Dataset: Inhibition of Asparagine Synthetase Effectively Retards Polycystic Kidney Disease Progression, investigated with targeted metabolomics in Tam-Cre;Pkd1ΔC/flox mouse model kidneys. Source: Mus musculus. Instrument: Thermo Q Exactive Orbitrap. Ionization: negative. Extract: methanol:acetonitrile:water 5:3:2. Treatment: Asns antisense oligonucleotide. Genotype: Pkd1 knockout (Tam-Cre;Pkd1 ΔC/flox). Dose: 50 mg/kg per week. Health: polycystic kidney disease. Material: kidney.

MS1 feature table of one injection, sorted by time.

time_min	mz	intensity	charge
2.71	329.249	5.3e5	-
2.71	248.582	1.2e5	-
2.71	659.544	7.6e4	-
2.71	787.532	7.3e4	-
2.71	513.365	6.7e4	-
2.71	526.294	6.5e4	-
2.71	419.320	5.7e4	-
2.71	744.497	5.6e4	-
2.71	369.268	5.4e4	-
2.71	265.148	5.6e5	-
2.71	473.385	5.6e5	1
2.71	593.373	5.2e5	-
2.71	736.492	4.6e5	-
2.71	719.486	4.6e5	-
2.71	533.352	4.5e5	-
2.71	236.096	3.3e5	-
2.71	611.384	2.6e5	-
2.71	97.328	2.4e5	-
2.71	791.543	2.2e5	-
2.71	298.156	2.0e5	-
2.71	812.536	1.9e5	-
2.71	340.203	1.7e5	-
2.71	136.863	1.5e5	-
2.71	367.269	1.5e5	-
2.71	539.326	1.4e5	-
2.71	215.056	1.4e5	-
2.71	509.261	1.2e5	-
2.71	838.560	1.1e5	-
2.71	842.585	1.1e5	-
2.71	85.057	9.8e4	-
2.71	390.329	9.1e4	-
2.71	375.309	8.8e4	-
2.71	725.492	8.3e4	-
2.71	430.216	8.0e4	-
2.71	614.563	7.0e4	-
2.71	687.578	6.9e4	-
2.71	527.253	6.3e4	-
2.71	367.215	5.9e4	-
2.71	97.579	5.8e4	-
2.71	408.269	5.7e4	-
2.71	655.455	5.6e4	-
2.72	196.028	1.0e5	-
2.72	309.174	9.5e4	-
2.72	271.119	7.8e4	-
2.72	561.438	6.3e4	-
2.72	679.547	6.0e4	-
2.72	291.200	7.2e4	-
2.72	817.580	6.6e4	-
2.73	536.406	1.1e5	-
2.73	457.317	3.7e5	-
2.73	297.244	3.1e5	1
2.73	185.118	7.3e4	-
2.73	615.360	6.5e4	-
2.74	239.023	1.2e5	-
2.74	469.293	8.8e4	-
2.74	369.301	8.1e4	-
2.74	349.205	1.6e5	-
2.74	459.351	9.2e4	-
2.74	816.532	8.3e4	-
2.74	521.387	5.6e4	-
2.74	727.610	2.8e5	1
2.74	415.325	1.4e5	-
2.74	301.217	1.0e5	-
2.74	136.893	7.8e4	-
2.74	241.108	7.5e4	-
2.74	269.103	6.1e4	-
2.74	143.035	5.8e4	-
2.74	389.274	5.8e4	-
2.74	768.518	5.3e4	-
2.75	78.919	6.2e5	-
2.75	136.863	1.8e5	-
2.75	82.834	1.0e5	-
2.75	126.936	7.4e4	-
2.75	315.145	6.3e4	-
2.75	876.506	6.0e4	-
2.75	100.934	2.2e5	-
2.75	365.247	1.1e5	-
2.75	189.040	6.7e4	-
2.75	391.326	5.4e4	-
2.76	375.278	1.1e5	-
2.76	445.336	6.8e4	-
2.76	677.449	6.4e4	-
2.76	817.579	6.0e4	-
2.76	175.061	5.7e4	-
2.76	169.087	5.4e4	-
2.76	737.496	2.2e5	-
2.76	476.278	1.8e5	-
2.76	390.295	1.2e5	-
2.76	243.087	9.6e4	-
2.76	134.047	8.2e4	-
2.76	451.325	7.8e4	-
2.76	313.238	6.3e4	-
2.76	327.075	6.1e4	-
2.77	180.034	3.0e5	-
2.77	339.327	1.6e5	-
2.77	255.088	1.3e5	-
2.77	128.035	1.1e5	-
2.77	867.595	8.9e4	-
2.77	185.118	8.0e4	-
2.77	395.293	6.8e4	-
